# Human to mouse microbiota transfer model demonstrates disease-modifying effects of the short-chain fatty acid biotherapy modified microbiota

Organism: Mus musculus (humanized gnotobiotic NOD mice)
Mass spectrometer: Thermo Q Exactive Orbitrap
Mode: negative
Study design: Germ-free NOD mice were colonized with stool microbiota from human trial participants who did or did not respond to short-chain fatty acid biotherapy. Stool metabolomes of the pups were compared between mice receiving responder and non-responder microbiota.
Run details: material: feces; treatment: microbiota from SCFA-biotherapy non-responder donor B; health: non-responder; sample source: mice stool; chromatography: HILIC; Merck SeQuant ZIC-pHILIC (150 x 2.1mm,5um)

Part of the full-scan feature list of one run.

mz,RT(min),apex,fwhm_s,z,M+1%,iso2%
379.151,4.95,1.1e6,7,-,-,-
287.162,4.95,1.0e6,5,-,-,-
181.087,4.95,9.8e5,7,-,-,-
207.086,4.95,9.8e5,10,-,-,-
489.236,4.95,8.9e5,11,-,-,-
318.151,4.97,3.2e6,7,-,-,-
554.282,4.97,3.2e6,8,-,-,-
319.074,4.97,3.2e6,12,-,-,-
315.181,4.97,3.1e6,8,-,-,-
222.593,4.97,2.9e6,7,-,-,-
390.166,4.97,2.9e6,5,-,-,-
150.097,4.97,2.7e6,6,-,-,-
369.191,4.97,2.7e6,7,-,-,-
201.113,4.97,2.7e6,7,-,-,-
272.093,4.97,2.7e6,11,-,-,-
450.224,4.97,2.6e6,7,-,-,-
232.114,4.97,2.6e6,8,-,-,-
289.111,4.97,2.6e6,26,-,-,-
443.227,4.97,2.4e6,7,1,40,-
393.264,4.97,2.4e6,7,-,-,-
381.228,4.97,2.3e6,12,-,-,-
219.588,4.97,2.3e6,8,-,-,-
288.140,4.97,2.3e6,5,-,-,-
202.076,4.97,2.2e6,8,-,-,-
162.023,4.97,2.2e6,8,-,-,-
429.248,4.97,2.2e6,6,-,-,-
325.093,4.97,2.0e6,44,-,-,-
425.186,4.97,2.0e6,5,-,-,-
237.113,4.97,1.9e6,9,-,-,-
236.090,4.97,1.8e6,9,-,-,-
338.172,4.97,1.8e6,10,-,-,-
375.202,4.97,1.8e6,8,-,-,-
319.212,4.97,1.7e6,5,-,-,-
439.199,4.97,1.7e6,10,-,-,-
128.084,4.97,1.7e6,4,-,-,-
241.117,4.97,1.6e6,9,-,-,-
169.087,4.97,1.6e6,9,-,-,-
223.615,4.97,1.6e6,6,-,-,-
245.139,4.97,1.6e6,7,-,-,-
127.076,4.97,1.6e6,5,-,-,-
